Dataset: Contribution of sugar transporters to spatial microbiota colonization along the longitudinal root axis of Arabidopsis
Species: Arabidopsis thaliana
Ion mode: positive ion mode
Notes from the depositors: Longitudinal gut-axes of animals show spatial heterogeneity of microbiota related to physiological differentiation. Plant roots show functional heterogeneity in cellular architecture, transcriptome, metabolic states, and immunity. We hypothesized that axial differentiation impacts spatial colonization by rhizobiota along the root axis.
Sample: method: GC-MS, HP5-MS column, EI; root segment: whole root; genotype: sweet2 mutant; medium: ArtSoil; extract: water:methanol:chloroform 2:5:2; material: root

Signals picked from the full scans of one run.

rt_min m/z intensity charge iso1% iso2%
8.42 159.1 8.2e3 - - -
8.42 128.0 7.5e3 - - -
8.42 133.0 7.3e3 - - -
8.42 103.0 6.0e3 - - -
8.42 129.1 5.9e3 - - -
8.42 145.1 5.4e3 - - -
8.42 118.0 3.6e3 - - -
8.42 160.1 2.7e3 - - -
8.42 143.0 2.5e3 - - -
8.42 63.0 2.3e3 - - -
8.42 89.0 1.7e3 - - -
8.43 104.0 2.8e3 - - -
8.44 113.1 5.5e3 - - -
8.44 144.0 2.6e3 - - -
8.45 116.0 1.4e4 - - -
8.45 132.1 1.4e4 - - -
8.45 146.1 2.9e3 - - -
8.45 219.1 1.8e3 - - -
8.45 100.0 2.7e3 - - -
8.45 99.1 9.1e3 - - -
8.45 70.1 6.6e3 - - -
8.45 141.1 6.2e3 - - -
8.45 140.1 2.6e3 - - -
8.45 112.1 1.9e3 - - -
8.46 84.1 7.6e3 - - -
8.46 155.1 4.6e3 - - -
8.46 97.1 3.8e3 - - -
8.46 67.0 3.0e3 - - -
8.46 129.0 6.3e3 - - -
8.46 61.0 2.1e3 - - -
8.46 157.0 2.0e3 - - -
8.48 228.0 9.9e3 1 15 11
8.49 125.0 3.0e3 - - -
8.49 98.1 3.5e3 - - -
8.50 211.1 2.5e3 - - -
8.50 171.1 3.9e3 - - -
8.52 186.0 2.8e3 - - -
8.53 164.9 1.9e3 1 18 -
8.57 133.0 1.5e4 - - -
8.57 117.0 6.0e3 - - -
8.57 172.0 5.2e3 - - -
8.57 188.0 3.6e3 - - -
8.57 115.1 2.8e3 - - -
8.57 262.1 1.3e4 1 27 14
8.57 114.1 6.1e3 - - -
8.57 116.0 2.7e3 - - -
8.57 158.0 2.3e3 - - -
8.57 119.0 2.2e3 - - -
8.57 144.0 2.1e3 - - -
8.57 89.0 1.8e3 - - -
8.57 189.0 2.3e3 - - -
8.58 259.0 4.0e3 1 25 16
8.58 128.0 3.1e3 - - -
8.58 180.0 2.6e3 - - -
8.61 201.1 1.9e3 1 22 -
8.62 258.0 1.8e3 - - -
8.64 99.1 1.2e4 - - -
8.64 155.1 7.5e3 - - -
8.64 83.1 4.7e3 - - -
8.64 97.0 3.7e3 - - -
8.64 111.0 3.1e3 - - -
8.64 141.1 1.9e3 - - -
8.64 82.0 1.8e3 - - -
8.64 70.1 1.1e4 - - -
8.64 84.1 1.0e4 - - -
8.64 173.1 6.6e3 - - -
8.64 128.1 5.8e3 - - -
8.64 156.1 5.6e3 - - -
8.64 112.0 4.4e3 - - -
8.64 98.0 3.0e3 - - -
8.64 68.0 2.0e3 - - -
8.65 113.1 1.1e4 1 16 -
8.65 126.1 9.0e3 - - -
8.65 220.1 4.8e3 - - -
8.65 169.0 3.1e3 - - -
8.65 96.0 2.4e3 - - -
8.65 174.0 2.0e3 - - -
8.65 87.0 1.5e4 - - -
8.65 203.0 1.3e4 - - -
8.65 129.0 1.3e4 - - -
8.65 219.1 1.1e4 - - -
8.65 101.0 8.1e3 - - -
8.65 217.1 7.8e3 - - -
8.65 373.1 6.1e3 - - -
8.65 293.1 5.3e3 1 31 -
8.65 374.0 2.8e3 - - -
8.65 80.9 2.0e3 - - -
8.66 197.0 1.5e4 1 15 10
8.66 61.0 1.5e4 1 7 18
8.66 116.0 1.3e4 - - -
8.66 107.0 1.3e4 1 13 24
8.66 104.0 1.2e4 - - -
8.66 89.0 1.2e4 - - -
8.66 120.0 1.1e4 - - -
8.66 175.0 9.7e3 - - -
8.66 176.0 8.2e3 - - -
8.66 106.0 4.7e3 - - -
8.66 143.0 3.2e3 - - -
8.66 93.0 2.1e3 - - -
8.66 295.1 2.1e3 - - -
8.66 178.0 1.3e4 - - -
8.66 239.0 1.3e4 1 22 29
8.66 145.0 1.2e4 - - -
8.66 161.0 8.7e3 - - -
8.66 297.1 6.7e3 - - -
8.66 102.0 5.6e3 - - -
8.66 387.1 5.0e3 1 37 28
8.66 89.8 4.3e3 - - -
8.66 237.0 4.2e3 - - -
8.66 159.0 3.6e3 - - -
8.66 88.0 3.4e3 - - -
8.66 252.0 2.8e3 - - -
8.66 162.0 2.5e3 - - -
8.66 311.0 2.1e3 - - -
8.66 91.0 6.3e3 - - -
8.66 281.0 2.2e3 - - -
8.66 215.0 2.1e3 1 25 -
8.66 359.0 1.7e3 - - -
8.70 224.0 3.2e3 - - -
8.70 238.0 2.4e3 - - -
8.71 254.1 3.2e3 - - -
8.71 286.0 3.0e3 1 26 -
8.71 217.0 1.9e3 - - -
8.71 146.1 6.3e3 - - -
8.71 144.0 3.0e3 - - -
8.73 116.1 9.9e3 - - -
8.73 61.0 2.8e3 - - -
8.73 102.0 2.6e3 - - -
8.73 71.1 1.5e4 - - -
8.73 85.1 1.2e4 - - -
8.73 99.1 4.7e3 - - -
8.73 115.0 3.6e3 - - -
8.73 142.0 2.6e3 - - -
8.73 145.0 2.6e3 - - -
8.75 155.0 7.4e3 - - -
8.75 136.9 2.9e3 1 15 18
8.76 171.0 1.4e4 1 14 -
8.76 181.0 9.6e3 1 15 -
8.76 143.0 2.6e3 - - -
8.76 162.9 2.9e3 - - -
8.77 198.0 1.8e3 - - -
8.78 68.0 2.8e3 - - -
8.78 83.0 2.8e3 - - -
8.78 265.0 2.0e3 1 25 -
8.78 211.1 6.3e3 1 20 9
8.79 112.1 2.1e3 - - -
8.80 341.0 2.4e3 1 33 23
8.81 153.0 2.3e3 - - -
8.83 136.0 1.1e4 1 15 5
8.83 106.0 8.0e3 - - -
8.86 173.0 4.1e3 1 20 -
8.86 129.0 3.6e3 - - -
8.86 118.0 2.1e3 - - -
8.87 158.1 1.5e4 1 17 6
8.87 117.1 1.1e4 - - -
8.87 219.1 6.4e3 1 25 17
8.87 146.1 4.6e3 - - -
8.87 218.1 3.6e3 - - -
8.87 132.0 2.9e3 - - -
8.87 100.0 3.4e3 - - -
8.89 115.1 4.3e3 - - -
8.89 183.0 2.0e3 - - -
8.90 102.1 1.4e4 - - -
8.90 232.1 3.5e3 1 26 10
8.90 216.0 2.0e3 - - -
8.91 142.1 1.2e4 - - -
8.91 143.0 2.4e3 - - -
8.93 341.0 2.3e3 - - -
8.93 160.0 2.4e3 1 20 -
8.93 156.1 3.2e3 - - -
8.94 71.1 8.6e3 - - -
8.94 84.1 4.5e3 - - -
8.94 141.1 2.4e3 - - -
8.94 155.1 2.2e3 - - -
8.94 85.1 1.1e4 - - -
8.94 99.1 2.8e3 - - -
9.00 117.0 6.7e3 - - -
9.00 203.0 1.8e3 - - -
9.01 112.0 2.4e3 - - -
9.01 256.0 1.9e3 1 24 -
9.01 162.0 1.7e3 - - -
9.02 86.0 5.8e3 - - -
9.02 100.0 3.9e3 - - -
9.02 276.1 3.6e3 - - -
9.02 250.1 2.0e3 1 23 -
9.03 248.1 1.4e4 - - -
9.03 249.1 5.7e3 - - -
9.03 72.0 5.6e3 - - -
9.03 218.1 3.7e3 - - -
9.03 61.0 3.4e3 1 11 -
9.03 145.0 2.1e3 - - -
9.03 143.0 1.8e3 - - -
9.04 172.0 1.5e4 - - -
9.04 133.0 9.9e3 - - -
9.04 129.0 9.8e3 - - -
9.04 173.1 8.5e3 - - -
9.04 116.0 5.8e3 - - -
9.04 113.0 2.9e3 - - -
9.04 262.0 2.3e3 - - -
9.04 183.0 5.5e3 - - -
9.04 111.0 2.3e3 - - -
9.04 156.1 2.5e3 - - -
9.04 108.9 1.9e3 - - -
9.09 98.1 1.9e3 - - -
9.10 325.0 6.8e3 1 33 -
9.10 209.0 2.4e3 - - -
9.10 326.9 2.1e3 - - -
9.11 116.1 1.2e4 - - -
9.11 101.0 3.1e3 - - -
9.11 144.0 3.3e3 - - -
9.11 240.0 2.6e3 1 25 16
9.11 328.1 2.3e3 1 29 10
9.14 111.0 1.9e3 - - -
9.14 84.1 5.1e3 - - -
9.14 70.1 4.6e3 - - -
9.14 155.1 4.1e3 - - -
9.14 112.1 2.0e3 - - -
9.14 201.1 1.9e3 1 18 -
9.14 131.1 1.2e4 - - -
9.14 254.1 7.3e3 1 26 9
9.14 113.1 7.0e3 1 14 -
9.14 99.1 4.9e3 - - -
9.14 83.1 3.0e3 - - -
9.14 203.0 2.3e3 - - -
9.14 169.1 2.3e3 - - -
9.14 185.0 1.9e3 - - -
9.14 150.9 1.8e3 - - -
9.15 239.1 3.0e3 - - -
9.16 180.0 3.0e3 1 20 19
9.17 140.0 2.0e3 - - -
9.18 261.0 1.7e3 1 27 -
9.22 183.0 4.0e3 - - -
9.22 221.0 2.0e3 - - -
9.24 71.1 6.6e3 - - -
9.24 85.1 4.6e3 - - -
9.26 129.0 2.0e3 - - -
9.27 116.0 7.8e3 - - -
9.27 179.0 4.6e3 - - -
9.27 144.0 3.9e3 - - -
9.27 227.1 5.1e3 1 20 -
9.27 100.0 3.1e3 - - -
9.28 189.1 1.5e4 - - -
9.28 133.0 6.1e3 - - -
9.28 205.1 5.9e3 1 23 -
9.28 102.0 4.7e3 - - -
9.28 175.0 1.7e3 - - -
9.28 292.1 1.4e4 1 26 15
9.28 103.0 7.8e3 1 15 -
9.28 190.0 4.0e3 - - -
9.28 307.1 3.0e3 1 27 18
9.28 191.0 2.7e3 1 17 -
9.28 217.0 1.7e3 - - -
9.29 117.0 6.7e3 - - -
9.29 183.0 2.2e3 - - -
9.29 119.0 2.0e3 - - -
9.29 101.0 4.3e3 - - -
9.30 341.0 1.9e3 - - -
9.31 222.0 2.1e3 1 20 -
9.32 118.0 1.8e3 - - -
9.33 285.1 8.6e3 1 22 14
9.33 174.1 4.9e3 - - -
9.33 86.0 3.7e3 - - -
9.33 135.0 2.4e3 - - -
9.33 227.0 2.1e3 - - -
9.35 241.1 1.0e4 1 25 12
9.35 257.0 1.7e3 - - -
9.36 255.1 6.2e3 - - -
9.36 256.1 5.3e3 - - -
9.36 99.0 4.4e3 - - -
9.36 113.0 3.1e3 - - -
9.37 143.0 3.7e3 - - -
9.37 115.0 2.4e3 - - -
9.41 97.0 1.9e3 - - -
9.41 129.0 3.3e3 - - -
9.41 101.0 2.1e3 - - -
9.42 81.0 2.1e3 - - -
9.42 103.0 5.7e3 - - -
9.42 170.0 2.6e3 - - -
9.42 191.0 1.8e3 - - -
9.43 171.0 2.7e3 - - -
9.46 221.1 8.0e3 1 21 17
9.46 281.0 4.9e3 - - -
9.46 355.1 4.3e3 1 33 25
9.46 267.0 3.9e3 - - -
9.46 443.1 3.4e3 1 38 -
9.47 213.0 1.8e3 1 26 -
9.49 225.1 1.8e3 1 21 -
9.50 207.0 4.1e3 - - -
9.50 61.0 1.9e3 - - -
9.51 132.0 1.1e4 - - -
9.51 171.1 2.9e3 - - -
9.51 119.0 2.6e3 - - -
9.51 187.1 2.4e3 1 22 -
9.51 95.1 1.6e4 - - -
9.51 96.1 1.6e4 - - -
9.51 70.1 1.5e4 - - -
9.51 82.1 1.3e4 - - -
9.51 157.1 8.8e3 1 14 23
9.51 67.0 7.6e3 - - -
9.51 81.1 7.2e3 - - -
9.51 68.1 3.3e3 - - -
9.51 60.1 2.5e3 - - -
9.51 185.0 1.8e3 - - -
9.51 86.1 5.1e3 - - -
9.51 143.0 2.4e3 - - -
9.51 153.0 2.2e3 - - -
9.51 141.1 2.0e3 - - -
9.51 101.0 1.9e3 - - -
9.52 155.1 1.9e3 - - -
9.54 240.0 1.8e3 - - -
9.55 241.1 1.6e4 1 21 11
9.55 256.1 4.3e3 - - -
9.55 255.0 1.7e3 - - -
9.57 160.0 1.7e3 - - -
9.58 213.1 4.5e3 1 18 -
9.58 228.1 2.6e3 - - -
9.60 193.0 1.1e4 1 18 8
9.60 240.1 3.3e3 - - -
9.60 208.0 2.7e3 - - -
9.60 225.0 2.6e3 - - -
9.60 149.0 1.6e4 1 15 15
9.60 119.0 8.6e3 1 15 -
9.60 91.0 3.7e3 - - -
9.60 99.1 1.8e3 - - -
9.60 189.1 1.6e4 - - -
9.60 116.0 1.6e4 - - -
9.60 133.0 1.4e4 - - -
9.60 117.0 9.9e3 - - -
9.60 114.0 9.7e3 - - -
9.60 132.0 9.3e3 - - -
9.60 207.0 9.2e3 - - -
9.60 101.1 7.5e3 - - -
9.60 103.0 7.3e3 1 15 30
9.60 190.0 6.9e3 - - -
9.60 203.1 6.1e3 - - -
9.60 72.0 5.8e3 - - -
9.60 115.0 5.0e3 - - -
9.60 174.0 4.6e3 - - -
9.60 191.0 3.8e3 - - -
9.60 102.0 3.6e3 - - -
9.60 172.1 3.5e3 - - -
9.60 70.0 3.1e3 - - -
9.60 144.0 2.7e3 - - -
9.60 118.0 2.7e3 - - -
9.60 86.0 2.5e3 - - -
9.60 135.0 2.3e3 - - -
9.60 158.0 2.1e3 - - -
9.60 88.0 2.1e3 - - -
9.60 143.0 1.7e3 - - -
9.61 216.1 1.3e4 - - -
9.61 217.1 5.1e3 - - -
9.61 85.1 4.2e3 - - -
9.61 146.1 4.1e3 - - -
9.61 163.0 3.4e3 - - -
9.61 89.0 2.2e3 - - -
9.61 173.0 2.0e3 - - -
9.61 113.0 2.0e3 - - -
9.61 175.0 2.0e3 - - -
9.61 61.0 1.8e3 - - -
9.65 230.1 2.9e3 - - -
9.65 221.0 2.7e3 - - -
9.65 215.1 2.0e3 - - -
9.65 280.9 1.7e3 - - -
9.65 255.1 7.3e3 1 28 9
9.65 270.1 1.9e3 1 27 15
9.66 144.1 2.1e3 - - -
9.67 129.0 2.7e3 - - -
9.70 198.0 2.1e3 - - -
9.71 179.0 2.1e3 - - -
9.72 243.0 1.8e3 1 18 -
9.72 141.1 1.6e4 1 14 9
9.76 101.0 2.4e3 - - -
9.76 247.1 3.8e3 1 20 15
9.76 116.0 2.6e3 - - -
9.76 217.0 2.2e3 - - -
9.79 93.0 1.8e3 - - -
9.81 240.0 5.5e3 1 24 14
9.81 221.0 3.5e3 1 24 -
9.82 281.0 1.9e3 - - -
9.82 143.0 4.3e3 - - -
9.82 234.1 3.9e3 - - -
9.82 233.1 3.4e3 - - -
9.82 116.0 2.8e3 - - -
9.82 117.1 1.6e4 1 15 9
9.82 306.1 6.6e3 - - -
9.82 307.1 2.4e3 - - -
9.83 145.1 1.2e4 - - -
9.83 111.1 4.6e3 - - -
9.83 146.1 2.4e3 - - -
9.83 219.0 1.9e3 - - -
9.83 303.1 1.9e3 1 23 -
9.88 171.0 7.4e3 - - -
9.90 230.1 4.5e3 - - -
9.90 116.0 2.1e3 - - -
9.90 216.1 1.7e3 - - -
9.90 293.1 1.3e4 1 30 8
9.90 203.1 1.3e4 - - -
9.90 131.0 1.2e4 - - -
9.90 130.0 1.2e4 - - -
9.90 202.1 1.1e4 - - -
